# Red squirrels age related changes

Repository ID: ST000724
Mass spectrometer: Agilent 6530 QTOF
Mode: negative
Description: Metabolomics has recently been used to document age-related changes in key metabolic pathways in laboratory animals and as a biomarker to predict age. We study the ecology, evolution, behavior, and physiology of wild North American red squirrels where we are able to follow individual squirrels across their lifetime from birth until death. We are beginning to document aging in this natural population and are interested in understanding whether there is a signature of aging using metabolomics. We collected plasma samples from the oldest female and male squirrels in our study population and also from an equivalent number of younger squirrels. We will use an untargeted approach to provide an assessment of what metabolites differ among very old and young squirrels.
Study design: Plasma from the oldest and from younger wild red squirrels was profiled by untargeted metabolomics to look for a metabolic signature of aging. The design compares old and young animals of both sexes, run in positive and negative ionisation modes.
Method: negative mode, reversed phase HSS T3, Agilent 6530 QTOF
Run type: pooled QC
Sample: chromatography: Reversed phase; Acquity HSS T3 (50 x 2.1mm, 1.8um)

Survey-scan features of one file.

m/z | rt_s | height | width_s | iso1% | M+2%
207.011 | 434 | 1.4e3 | 6 | - | -
233.042 | 434 | 4.5e3 | 5 | 14 | -
223.012 | 434 | 1.7e3 | 6 | - | -
132.867 | 439 | 2.0e3 | 221 | - | -
217.108 | 439 | 1.4e3 | 5 | - | -
240.086 | 440 | 2.5e3 | 5 | - | -
163.039 | 440 | 1.6e3 | 6 | - | -
161.045 | 440 | 1.3e3 | 77 | - | -
242.943 | 444 | 1.3e3 | 28 | - | -
203.092 | 446 | 1.7e3 | 5 | - | -
403.095 | 452 | 1.4e3 | 5 | - | -
403.091 | 453 | 1.7e3 | 5 | 20 | 38
413.122 | 453 | 3.4e3 | 5 | 24 | -
145.087 | 455 | 1.3e3 | 5 | - | -
184.097 | 456 | 2.3e3 | 5 | - | -
485.077 | 456 | 1.6e3 | 9 | - | -
165.032 | 459 | 5.8e3 | 6 | 14 | -
217.108 | 460 | 8.0e3 | 5 | 13 | -
245.093 | 460 | 4.1e3 | 5 | - | -
242.944 | 461 | 1.3e3 | 26 | - | -
337.149 | 462 | 1.3e3 | 4 | - | -
229.016 | 462 | 1.3e3 | 9 | - | -
413.173 | 463 | 1.4e3 | 3 | - | -
421.137 | 465 | 2.2e3 | 4 | 24 | -
145.042 | 468 | 4.3e3 | 5 | - | -
297.098 | 470 | 2.9e3 | 5 | 17 | -
469.114 | 471 | 1.7e3 | 5 | 27 | -
186.113 | 472 | 2.0e3 | 4 | - | -
172.097 | 473 | 3.2e3 | 5 | - | -
274.070 | 473 | 1.7e3 | 6 | - | -
215.092 | 474 | 5.4e3 | 5 | - | -
273.009 | 475 | 1.4e3 | 11 | - | -
336.108 | 476 | 1.9e3 | 4 | - | -
175.023 | 480 | 1.4e3 | 7 | - | -
363.070 | 480 | 3.5e3 | 6 | 16 | -
353.041 | 481 | 1.5e3 | 5 | 19 | 46
205.839 | 484 | 2.5e3 | 161 | - | -
196.025 | 484 | 2.0e3 | 5 | - | -
343.140 | 486 | 2.4e3 | 9 | - | -
313.079 | 486 | 2.0e3 | 3 | 21 | -
477.177 | 486 | 1.4e3 | 6 | - | -
242.944 | 489 | 1.3e3 | 13 | - | -
102.956 | 490 | 1.6e3 | 71 | - | -
134.865 | 492 | 2.1e3 | 320 | - | -
203.129 | 492 | 1.4e3 | 5 | - | -
140.986 | 492 | 3.9e3 | 222 | - | -
174.956 | 495 | 6.4e3 | 219 | - | -
178.977 | 497 | 2.4e3 | 153 | - | -
259.119 | 500 | 4.6e3 | 4 | 15 | -
175.020 | 500 | 1.6e3 | 7 | - | -
303.109 | 500 | 4.5e3 | 10 | 21 | -
207.931 | 501 | 1.4e3 | 18 | - | -
135.044 | 502 | 1.2e3 | 5 | - | -
575.198 | 503 | 6.7e3 | 5 | 25 | -
194.984 | 503 | 2.1e3 | 8 | - | -
205.012 | 503 | 1.3e3 | 8 | - | -
201.112 | 503 | 1.2e3 | 4 | - | -
202.108 | 504 | 3.2e3 | 9 | - | -
297.038 | 504 | 2.9e3 | 6 | 18 | -
222.001 | 504 | 1.5e3 | 8 | - | -
535.182 | 505 | 1.8e3 | 4 | 30 | -
195.063 | 507 | 4.4e3 | 6 | 14 | -
307.139 | 507 | 1.4e3 | 6 | - | -
145.086 | 508 | 3.0e3 | 6 | - | -
257.014 | 509 | 3.5e3 | 7 | 19 | -
529.265 | 510 | 1.4e3 | 5 | 33 | -
283.087 | 510 | 1.2e3 | 9 | - | -
201.022 | 511 | 2.7e3 | 16 | 11 | -
257.011 | 511 | 2.4e3 | 5 | - | -
608.786 | 512 | 1.6e3 | 4 | 63 | -
242.944 | 512 | 1.4e3 | 10 | - | -
171.066 | 513 | 1.8e3 | 8 | - | -
421.114 | 515 | 1.6e3 | 4 | 35 | -
475.093 | 517 | 4.2e3 | 8 | - | -
843.216 | 517 | 1.2e3 | 7 | - | -
491.063 | 518 | 1.5e3 | 9 | 33 | -
391.139 | 519 | 4.0e3 | 5 | 27 | -
221.132 | 519 | 3.0e3 | 6 | 19 | -
283.133 | 519 | 2.3e3 | 6 | - | -
693.611 | 519 | 2.0e3 | 3 | - | -
779.246 | 519 | 1.6e3 | 6 | 55 | -
441.122 | 519 | 1.5e3 | 8 | 47 | -
239.144 | 519 | 7.6e3 | 6 | 18 | -
509.971 | 519 | 4.0e3 | 5 | 27 | 19
143.086 | 519 | 3.9e3 | 6 | 15 | -
775.228 | 519 | 3.9e3 | 6 | 40 | -
408.129 | 519 | 1.7e3 | 6 | - | -
521.239 | 520 | 3.0e3 | 5 | 29 | -
175.097 | 520 | 3.9e3 | 6 | 9 | -
443.108 | 520 | 2.0e3 | 6 | - | -
781.223 | 521 | 4.9e3 | 7 | 47 | -
479.112 | 521 | 1.4e3 | 9 | - | -
771.213 | 521 | 1.9e3 | 8 | 57 | -
565.988 | 521 | 1.5e3 | 8 | 41 | 72
476.094 | 521 | 1.3e3 | 8 | - | -
481.109 | 522 | 4.9e3 | 9 | 26 | -
405.095 | 522 | 3.9e3 | 9 | 25 | -
471.008 | 522 | 3.2e3 | 9 | 28 | 74
771.219 | 522 | 2.1e3 | 8 | 52 | -
404.097 | 522 | 2.4e3 | 9 | - | -
471.077 | 522 | 2.4e3 | 10 | 27 | 54
471.072 | 523 | 2.5e3 | 9 | 25 | 50
245.139 | 524 | 3.2e3 | 5 | - | -
201.114 | 524 | 2.1e3 | 7 | - | -
201.111 | 525 | 2.3e3 | 4 | - | -
272.055 | 526 | 1.4e3 | 4 | - | -
535.183 | 529 | 1.4e3 | 5 | 36 | -
377.180 | 529 | 1.4e3 | 7 | - | -
405.119 | 530 | 8.9e3 | 5 | 23 | 6
219.123 | 531 | 2.1e3 | 6 | - | -
207.930 | 532 | 1.3e3 | 24 | - | -
217.108 | 533 | 2.4e3 | 8 | - | -
143.071 | 533 | 2.4e3 | 9 | - | -
236.092 | 534 | 4.4e3 | 6 | - | -
145.087 | 535 | 1.7e3 | 9 | - | -
359.126 | 535 | 1.8e3 | 5 | 26 | -
255.822 | 537 | 2.2e3 | 19 | - | -
325.093 | 538 | 1.9e3 | 5 | 27 | -
509.239 | 542 | 1.7e3 | 4 | - | -
159.102 | 543 | 3.1e3 | 5 | - | -
477.107 | 543 | 1.4e3 | 5 | 33 | -
717.287 | 544 | 2.4e3 | 3 | 36 | -
473.095 | 544 | 1.7e3 | 3 | 25 | -
483.125 | 544 | 2.1e3 | 5 | 25 | -
473.099 | 545 | 1.5e3 | 6 | 28 | -
309.045 | 550 | 1.5e3 | 17 | - | -
529.266 | 559 | 6.8e3 | 6 | 30 | 7
242.944 | 562 | 1.5e3 | 77 | - | -
297.097 | 565 | 2.9e3 | 6 | 18 | -
297.099 | 566 | 2.8e3 | 6 | 19 | -
401.182 | 569 | 1.8e3 | 6 | - | -
242.947 | 569 | 1.5e3 | 5 | - | -
529.265 | 571 | 4.7e3 | 5 | 30 | -
369.119 | 573 | 4.8e3 | 5 | 22 | -
345.134 | 573 | 1.3e3 | 4 | - | -
309.077 | 574 | 8.8e3 | 6 | 23 | -
180.973 | 575 | 2.2e3 | 167 | - | -
401.179 | 575 | 1.3e3 | 5 | - | -
181.050 | 576 | 1.4e3 | 6 | - | -
525.236 | 578 | 1.3e3 | 6 | 35 | -
345.152 | 579 | 2.1e3 | 5 | 23 | -
265.075 | 579 | 5.0e3 | 11 | - | -
185.082 | 580 | 4.0e3 | 6 | - | -
793.859 | 580 | 2.6e3 | 4 | 81 | -
543.245 | 581 | 2.3e3 | 5 | 26 | -
754.325 | 583 | 1.4e3 | 5 | 72 | -
743.334 | 583 | 7.8e3 | 4 | 83 | -
491.156 | 584 | 4.2e3 | 5 | 30 | -
230.082 | 586 | 4.1e3 | 5 | 15 | -
189.113 | 586 | 2.1e3 | 5 | - | -
245.147 | 589 | 2.6e3 | 5 | - | -
207.931 | 591 | 1.4e3 | 56 | - | -
535.183 | 591 | 1.8e3 | 5 | 31 | -
217.108 | 592 | 4.0e3 | 5 | - | -
221.946 | 593 | 1.3e3 | 50 | - | -
525.234 | 598 | 2.5e3 | 6 | 27 | -
477.177 | 601 | 1.8e3 | 5 | 46 | -
527.248 | 602 | 1.7e3 | 6 | 28 | -
335.206 | 606 | 1.2e3 | 5 | - | -
513.269 | 606 | 2.1e3 | 5 | 26 | -
281.082 | 607 | 5.1e3 | 5 | 14 | -
533.166 | 607 | 1.9e3 | 5 | 31 | -
523.219 | 608 | 3.7e3 | 7 | - | -
515.286 | 610 | 4.2e3 | 5 | 31 | -
189.113 | 612 | 2.4e3 | 5 | - | -
187.097 | 615 | 1.4e3 | 6 | - | -
957.970 | 616 | 1.4e3 | 685 | - | -
306.138 | 616 | 1.8e3 | 6 | - | -
242.944 | 616 | 1.5e3 | 66 | - | -
248.959 | 617 | 1.3e3 | 6 | - | -
145.087 | 618 | 6.6e3 | 6 | 13 | -
515.287 | 622 | 5.9e3 | 5 | 30 | 9
243.123 | 624 | 1.3e3 | 5 | - | -
245.139 | 630 | 1.4e3 | 9 | - | -
236.993 | 638 | 3.3e3 | 6 | - | -
247.021 | 639 | 3.2e3 | 4 | - | -
186.114 | 639 | 1.2e3 | 5 | - | -
135.045 | 639 | 1.6e3 | 5 | - | -
523.218 | 641 | 1.8e3 | 5 | 28 | -
541.133 | 641 | 2.7e3 | 5 | 26 | -
531.102 | 641 | 1.9e3 | 5 | 32 | 41
495.128 | 642 | 1.9e3 | 5 | 34 | -
219.846 | 642 | 1.3e3 | 82 | - | -
207.836 | 644 | 3.0e3 | 110 | - | -
526.236 | 644 | 1.4e3 | 6 | - | -
248.132 | 644 | 1.3e3 | 6 | - | -
525.234 | 645 | 4.8e3 | 5 | 34 | 12
265.851 | 646 | 1.2e3 | 84 | - | -
215.868 | 648 | 1.4e3 | 47 | - | -
487.305 | 649 | 1.6e3 | 9 | 35 | 39
349.106 | 651 | 3.1e3 | 6 | 20 | 43
359.135 | 651 | 2.7e3 | 5 | 21 | -
589.196 | 651 | 1.7e3 | 27 | - | -
313.129 | 651 | 1.5e3 | 4 | - | -
159.102 | 655 | 3.4e3 | 5 | 18 | -
425.145 | 655 | 2.9e3 | 5 | 21 | -
247.154 | 655 | 2.0e3 | 6 | - | -
245.056 | 656 | 2.3e3 | 5 | 17 | 41
125.096 | 656 | 2.1e3 | 5 | - | -
515.287 | 656 | 3.0e3 | 4 | 30 | -
277.065 | 656 | 2.8e3 | 5 | 13 | -
271.049 | 656 | 1.8e3 | 5 | - | -
267.038 | 656 | 1.7e3 | 6 | - | -
349.935 | 656 | 1.6e3 | 5 | - | -
397.184 | 657 | 3.7e3 | 4 | 22 | -
311.962 | 657 | 3.3e3 | 5 | 13 | 54
223.074 | 657 | 3.1e3 | 5 | - | -
164.836 | 657 | 1.7e3 | 11 | - | -
276.994 | 657 | 1.7e3 | 5 | - | -
419.166 | 657 | 1.6e3 | 4 | - | -
347.939 | 657 | 1.5e3 | 5 | - | -
225.069 | 657 | 1.5e3 | 4 | - | -
513.236 | 661 | 1.5e3 | 5 | - | -
311.899 | 662 | 1.8e3 | 7 | - | -
279.020 | 662 | 1.3e3 | 3 | - | -
149.060 | 662 | 6.1e3 | 5 | 9 | -
309.902 | 662 | 1.8e3 | 6 | - | -
217.049 | 662 | 1.7e3 | 6 | - | -
221.946 | 662 | 1.3e3 | 70 | - | -
231.123 | 666 | 2.2e3 | 5 | - | -
245.139 | 668 | 3.6e3 | 5 | - | -
485.167 | 668 | 2.7e3 | 5 | 39 | -
242.944 | 668 | 1.4e3 | 18 | - | -
207.930 | 672 | 1.3e3 | 73 | - | -
359.171 | 673 | 7.2e3 | 4 | 18 | -
203.128 | 673 | 8.6e3 | 6 | 13 | -
271.117 | 674 | 1.3e3 | 6 | - | -
219.846 | 675 | 1.7e3 | 47 | - | -
171.102 | 676 | 5.3e3 | 8 | 11 | -
509.239 | 679 | 3.1e3 | 6 | 33 | 15
415.172 | 679 | 1.3e3 | 7 | - | -
423.202 | 680 | 3.0e3 | 5 | 36 | -
665.285 | 680 | 3.0e3 | 5 | 69 | -
297.100 | 682 | 1.2e3 | 7 | - | -
207.930 | 688 | 1.6e3 | 52 | - | -
331.084 | 689 | 2.3e3 | 14 | - | -
529.266 | 689 | 3.3e3 | 5 | 39 | -
209.833 | 690 | 1.2e3 | 33 | - | -
523.219 | 691 | 1.6e3 | 6 | 32 | -
485.165 | 692 | 2.1e3 | 5 | 26 | -
259.816 | 693 | 1.3e3 | 40 | - | -
541.229 | 693 | 1.5e3 | 6 | 32 | -
243.124 | 694 | 4.7e3 | 5 | 14 | -
173.118 | 694 | 3.6e3 | 5 | - | -
199.098 | 696 | 4.3e3 | 6 | - | -
193.087 | 696 | 2.4e3 | 5 | - | -
201.112 | 697 | 1.9e3 | 9 | - | -
525.234 | 698 | 7.8e3 | 6 | 29 | -
553.229 | 698 | 4.6e3 | 5 | 33 | -
445.191 | 698 | 3.6e3 | 12 | - | -
830.807 | 701 | 2.3e3 | 24 | - | -
248.961 | 701 | 1.4e3 | 54 | - | -
345.156 | 701 | 6.2e3 | 6 | 23 | -
527.249 | 702 | 3.5e3 | 7 | 22 | -
242.945 | 702 | 1.6e3 | 24 | - | -
203.129 | 703 | 3.3e3 | 5 | - | -
243.123 | 703 | 3.2e3 | 5 | - | -
221.844 | 704 | 1.3e3 | 38 | - | -
359.171 | 705 | 4.4e3 | 5 | 25 | -
242.943 | 705 | 1.4e3 | 4 | - | -
577.228 | 705 | 1.6e3 | 4 | 30 | 23
259.062 | 707 | 1.8e3 | 5 | - | -
259.817 | 707 | 1.3e3 | 23 | - | -
507.224 | 707 | 1.4e3 | 6 | - | -
830.307 | 709 | 5.0e3 | 23 | 20 | -
257.819 | 710 | 3.3e3 | 168 | - | -
840.797 | 710 | 1.5e3 | 22 | 65 | -
840.296 | 712 | 1.8e3 | 21 | 56 | -
401.146 | 713 | 1.9e3 | 5 | - | -
219.847 | 713 | 1.6e3 | 11 | - | -
227.091 | 714 | 1.7e3 | 6 | - | -
345.155 | 716 | 3.7e3 | 6 | 26 | -
229.108 | 716 | 1.5e3 | 5 | - | -
245.139 | 718 | 1.9e3 | 11 | - | -
273.170 | 719 | 4.5e3 | 5 | - | -
242.945 | 721 | 1.6e3 | 41 | - | -
243.123 | 722 | 3.7e3 | 9 | - | -
593.225 | 723 | 1.7e3 | 35 | 30 | -
199.096 | 723 | 1.3e3 | 5 | - | -
373.151 | 724 | 1.8e3 | 4 | 18 | -
279.066 | 724 | 1.9e3 | 7 | - | -
526.238 | 724 | 1.5e3 | 10 | - | -
405.176 | 725 | 1.3e3 | 6 | - | -
359.170 | 725 | 2.7e3 | 4 | - | -
347.150 | 725 | 2.4e3 | 5 | 23 | -
405.180 | 725 | 1.7e3 | 4 | - | -
525.234 | 726 | 4.2e3 | 11 | - | -
528.257 | 727 | 1.3e3 | 5 | 52 | -
223.058 | 729 | 2.5e3 | 7 | 23 | -
273.170 | 733 | 1.7e3 | 6 | 20 | -
130.950 | 735 | 1.2e3 | 3 | - | -
345.155 | 735 | 4.2e3 | 6 | 20 | -
427.161 | 735 | 2.7e3 | 5 | 29 | -
225.073 | 736 | 2.0e3 | 11 | - | -
595.237 | 737 | 1.9e3 | 6 | 35 | -
199.097 | 739 | 8.1e3 | 5 | 11 | -
207.931 | 741 | 1.3e3 | 10 | - | -
509.240 | 744 | 5.4e3 | 5 | 35 | -
526.238 | 744 | 1.3e3 | 11 | - | -
341.124 | 746 | 2.6e3 | 8 | 26 | -
171.102 | 747 | 1.7e3 | 4 | - | -
413.180 | 747 | 1.6e3 | 5 | - | -
155.071 | 747 | 3.8e3 | 6 | - | -
529.264 | 747 | 2.4e3 | 5 | 31 | -
527.250 | 748 | 8.1e3 | 6 | 33 | -
209.834 | 748 | 1.3e3 | 39 | - | -
336.149 | 749 | 3.0e3 | 8 | 15 | -
445.193 | 749 | 1.4e3 | 9 | - | -
130.953 | 750 | 1.3e3 | 23 | - | -
513.269 | 750 | 2.2e3 | 5 | 33 | -
242.945 | 751 | 1.8e3 | 46 | - | -
417.194 | 754 | 3.5e3 | 8 | - | -
241.106 | 754 | 1.3e3 | 7 | - | -
427.162 | 756 | 2.3e3 | 5 | 28 | -
413.144 | 757 | 5.1e3 | 5 | - | -
523.219 | 757 | 2.4e3 | 6 | - | -
403.115 | 757 | 1.8e3 | 5 | 18 | 43
171.102 | 757 | 1.5e3 | 6 | - | -
509.239 | 758 | 2.9e3 | 7 | 38 | -
134.866 | 759 | 1.8e3 | 15 | - | -
513.269 | 760 | 1.7e3 | 6 | 28 | -
541.265 | 761 | 3.7e3 | 5 | 36 | 16
190.928 | 761 | 1.9e3 | 200 | - | -
201.113 | 761 | 1.4e3 | 11 | - | -
511.255 | 762 | 8.4e3 | 5 | 28 | -
525.234 | 762 | 3.6e3 | 7 | 37 | -
273.169 | 763 | 1.3e3 | 5 | - | -
207.067 | 764 | 1.3e3 | 11 | - | -
527.250 | 765 | 3.7e3 | 6 | 40 | -
373.151 | 766 | 2.2e3 | 5 | 28 | -
359.171 | 766 | 2.8e3 | 6 | 26 | -
329.104 | 767 | 2.1e3 | 6 | - | -
423.202 | 768 | 3.3e3 | 5 | 29 | -
413.174 | 768 | 2.4e3 | 4 | 30 | 36
130.950 | 768 | 1.7e3 | 49 | - | -
511.255 | 771 | 8.4e3 | 5 | 30 | 9
229.143 | 773 | 1.2e3 | 7 | - | -
229.145 | 773 | 1.2e3 | 5 | - | -
525.234 | 774 | 2.9e3 | 6 | 32 | -
359.173 | 774 | 1.7e3 | 6 | 23 | -
509.239 | 775 | 6.9e3 | 5 | 29 | -
523.219 | 776 | 1.6e3 | 8 | 33 | -
157.086 | 777 | 2.7e3 | 5 | - | -
201.113 | 778 | 3.4e3 | 6 | 13 | -
173.118 | 779 | 3.7e3 | 5 | 10 | -
385.170 | 779 | 2.6e3 | 7 | - | -
273.170 | 780 | 1.8e3 | 6 | - | -
209.834 | 782 | 1.4e3 | 43 | - | -
175.020 | 782 | 1.3e3 | 22 | - | -
385.180 | 784 | 3.1e3 | 5 | - | -
413.172 | 784 | 1.3e3 | 5 | - | -
423.203 | 785 | 1.6e3 | 5 | 28 | -
214.109 | 785 | 1.6e3 | 4 | - | -
214.107 | 786 | 1.9e3 | 7 | - | -
219.847 | 786 | 1.9e3 | 78 | - | -
579.242 | 786 | 1.6e3 | 5 | 33 | -
441.160 | 787 | 1.5e3 | 11 | 23 | -
507.224 | 788 | 8.8e3 | 5 | 33 | -
331.147 | 788 | 1.4e3 | 7 | - | -
445.207 | 790 | 2.8e3 | 6 | 22 | -
223.095 | 790 | 1.4e3 | 5 | - | -
453.175 | 790 | 1.3e3 | 5 | - | -
267.848 | 791 | 1.3e3 | 88 | - | -
209.094 | 792 | 4.1e3 | 8 | - | -
537.235 | 792 | 7.2e3 | 5 | 31 | 14
227.090 | 796 | 4.1e3 | 6 | - | -
200.129 | 796 | 6.2e3 | 5 | - | -
217.061 | 797 | 2.1e3 | 6 | - | -
201.125 | 797 | 1.3e3 | 4 | - | -
213.113 | 799 | 1.9e3 | 5 | - | -
509.240 | 802 | 1.3e3 | 16 | 37 | -
511.254 | 803 | 1.9e3 | 7 | 36 | -
217.865 | 804 | 1.3e3 | 63 | - | -
190.933 | 807 | 1.9e3 | 4 | - | -
385.170 | 808 | 1.3e3 | 13 | - | -
203.128 | 809 | 2.3e3 | 6 | 15 | -
223.097 | 811 | 2.1e3 | 6 | - | -
134.867 | 811 | 1.7e3 | 17 | - | -
207.931 | 811 | 1.6e3 | 33 | - | -
178.977 | 813 | 2.6e3 | 617 | - | -
401.209 | 813 | 6.0e3 | 5 | 26 | 35
523.219 | 813 | 3.8e3 | 6 | 35 | -
411.238 | 814 | 6.9e3 | 5 | 29 | -
242.945 | 814 | 1.7e3 | 28 | - | -
530.279 | 815 | 2.2e3 | 7 | 36 | -
273.170 | 815 | 1.5e3 | 7 | - | -
422.179 | 815 | 1.5e3 | 6 | - | -
405.192 | 815 | 6.8e3 | 5 | 27 | 6
229.144 | 815 | 4.1e3 | 5 | 19 | -
341.125 | 818 | 3.5e3 | 5 | 25 | -
507.222 | 818 | 1.5e3 | 10 | 31 | -
173.118 | 819 | 2.5e3 | 4 | 12 | -
409.132 | 820 | 1.8e3 | 30 | - | -
581.259 | 820 | 1.5e3 | 5 | 35 | -
327.144 | 820 | 1.4e3 | 6 | - | -
269.839 | 820 | 1.3e3 | 28 | - | -
169.086 | 820 | 2.0e3 | 5 | - | -
199.133 | 821 | 1.8e3 | 6 | - | -
199.135 | 821 | 1.7e3 | 7 | - | -
359.171 | 822 | 5.8e3 | 5 | 21 | -
